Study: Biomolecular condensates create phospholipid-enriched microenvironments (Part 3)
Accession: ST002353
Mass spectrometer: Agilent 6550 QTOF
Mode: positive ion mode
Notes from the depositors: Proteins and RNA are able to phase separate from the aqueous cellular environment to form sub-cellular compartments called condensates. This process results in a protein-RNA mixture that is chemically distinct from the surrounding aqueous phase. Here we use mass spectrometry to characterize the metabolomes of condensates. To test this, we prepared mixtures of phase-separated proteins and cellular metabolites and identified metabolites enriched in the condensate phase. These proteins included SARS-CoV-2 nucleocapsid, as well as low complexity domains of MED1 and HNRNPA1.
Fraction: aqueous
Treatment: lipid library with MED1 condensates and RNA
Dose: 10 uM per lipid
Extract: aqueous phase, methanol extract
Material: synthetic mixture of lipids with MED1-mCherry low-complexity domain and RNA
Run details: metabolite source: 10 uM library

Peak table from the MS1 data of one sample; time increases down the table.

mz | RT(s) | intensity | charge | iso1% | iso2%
193.116 | 1695 | 1.5e4 | - | - | -
331.049 | 1695 | 1.5e4 | - | - | -
280.157 | 1695 | 1.4e4 | - | - | -
109.095 | 1695 | 1.4e4 | - | - | -
233.184 | 1695 | 1.4e4 | - | - | -
177.121 | 1695 | 1.2e4 | - | - | -
340.208 | 1695 | 1.2e4 | - | - | -
143.075 | 1695 | 1.2e4 | - | - | -
292.192 | 1695 | 1.2e4 | - | - | -
217.115 | 1695 | 1.1e4 | - | - | -
254.141 | 1695 | 1.1e4 | - | - | -
233.109 | 1695 | 1.0e4 | - | - | -
239.128 | 1696 | 2.4e4 | - | - | -
165.049 | 1697 | 4.7e4 | - | - | -
263.230 | 1697 | 4.5e4 | - | - | -
279.186 | 1697 | 4.0e4 | - | - | -
177.082 | 1697 | 3.9e4 | - | - | -
269.168 | 1697 | 3.9e4 | 1 | 30 | -
267.118 | 1697 | 3.8e4 | - | - | -
215.122 | 1697 | 3.8e4 | - | - | -
249.215 | 1697 | 3.7e4 | - | - | -
141.085 | 1697 | 3.6e4 | - | - | -
296.211 | 1697 | 3.3e4 | - | - | -
195.096 | 1697 | 3.3e4 | - | - | -
163.033 | 1697 | 3.2e4 | - | - | -
155.064 | 1697 | 3.1e4 | - | - | -
328.206 | 1697 | 2.9e4 | - | - | -
227.153 | 1697 | 2.6e4 | - | - | -
285.164 | 1697 | 2.6e4 | - | - | -
291.260 | 1697 | 2.3e4 | - | - | -
241.210 | 1697 | 2.3e4 | - | - | -
322.232 | 1697 | 2.3e4 | - | - | -
306.124 | 1697 | 2.3e4 | - | - | -
163.069 | 1697 | 2.3e4 | - | - | -
255.152 | 1697 | 2.2e4 | - | - | -
205.153 | 1697 | 2.1e4 | - | - | -
187.066 | 1697 | 2.1e4 | - | - | -
420.327 | 1697 | 2.0e4 | - | - | -
155.101 | 1697 | 1.5e4 | - | - | -
279.262 | 1697 | 1.4e4 | - | - | -
239.192 | 1697 | 1.3e4 | - | - | -
227.123 | 1697 | 1.3e4 | - | - | -
253.171 | 1697 | 1.3e4 | - | - | -
358.217 | 1697 | 1.3e4 | - | - | -
185.148 | 1697 | 1.3e4 | - | - | -
242.169 | 1697 | 1.3e4 | - | - | -
201.082 | 1697 | 1.2e4 | - | - | -
281.169 | 1697 | 1.2e4 | - | - | -
179.100 | 1697 | 1.1e4 | - | - | -
279.223 | 1697 | 1.0e4 | - | - | -
229.082 | 1697 | 1.0e4 | - | - | -
275.159 | 1697 | 1.0e4 | - | - | -
190.100 | 1697 | 1.0e4 | - | - | -
275.237 | 1698 | 1.3e4 | - | - | -
339.220 | 1698 | 9.4e3 | - | - | -
199.097 | 1699 | 9.4e3 | - | - | -
267.153 | 1700 | 4.2e4 | - | - | -
224.123 | 1700 | 3.0e4 | - | - | -
187.090 | 1700 | 2.1e4 | - | - | -
171.133 | 1700 | 1.7e4 | - | - | -
179.065 | 1700 | 1.5e4 | - | - | -
181.116 | 1700 | 1.5e4 | - | - | -
240.160 | 1700 | 1.3e4 | - | - | -
181.152 | 1700 | 1.1e4 | - | - | -
314.090 | 1700 | 1.1e4 | - | - | -
102.092 | 1702 | 1.2e4 | - | - | -
160.054 | 1703 | 4.8e4 | - | - | -
165.085 | 1703 | 4.8e4 | - | - | -
327.201 | 1703 | 3.1e4 | - | - | -
138.086 | 1703 | 2.4e4 | - | - | -
191.100 | 1703 | 2.1e4 | - | - | -
282.273 | 1703 | 2.1e4 | - | - | -
213.142 | 1703 | 2.0e4 | - | - | -
199.163 | 1703 | 1.8e4 | - | - | -
282.238 | 1703 | 1.4e4 | - | - | -
287.230 | 1703 | 1.4e4 | - | - | -
273.215 | 1703 | 1.3e4 | - | - | -
99.039 | 1703 | 1.2e4 | - | - | -
291.230 | 1706 | 1.4e4 | - | - | -
264.244 | 1706 | 1.0e4 | - | - | -
261.222 | 1707 | 1.3e4 | - | - | -
177.057 | 1707 | 1.0e4 | - | - | -
269.209 | 1707 | 9.6e3 | - | - | -
247.170 | 1708 | 9.3e3 | - | - | -
261.242 | 1710 | 1.6e4 | - | - | -
351.222 | 1711 | 3.0e4 | - | - | -
213.143 | 1711 | 2.2e4 | - | - | -
205.080 | 1711 | 2.2e4 | - | - | -
282.273 | 1711 | 2.2e4 | - | - | -
183.095 | 1711 | 2.1e4 | - | - | -
283.196 | 1711 | 2.0e4 | - | - | -
335.227 | 1711 | 1.9e4 | - | - | -
247.124 | 1711 | 1.7e4 | - | - | -
193.116 | 1711 | 1.5e4 | - | - | -
253.209 | 1711 | 1.2e4 | - | - | -
211.126 | 1711 | 1.2e4 | - | - | -
217.115 | 1711 | 1.2e4 | - | - | -
249.147 | 1712 | 1.1e4 | - | - | -
165.049 | 1713 | 4.3e4 | - | - | -
269.168 | 1713 | 3.7e4 | - | - | -
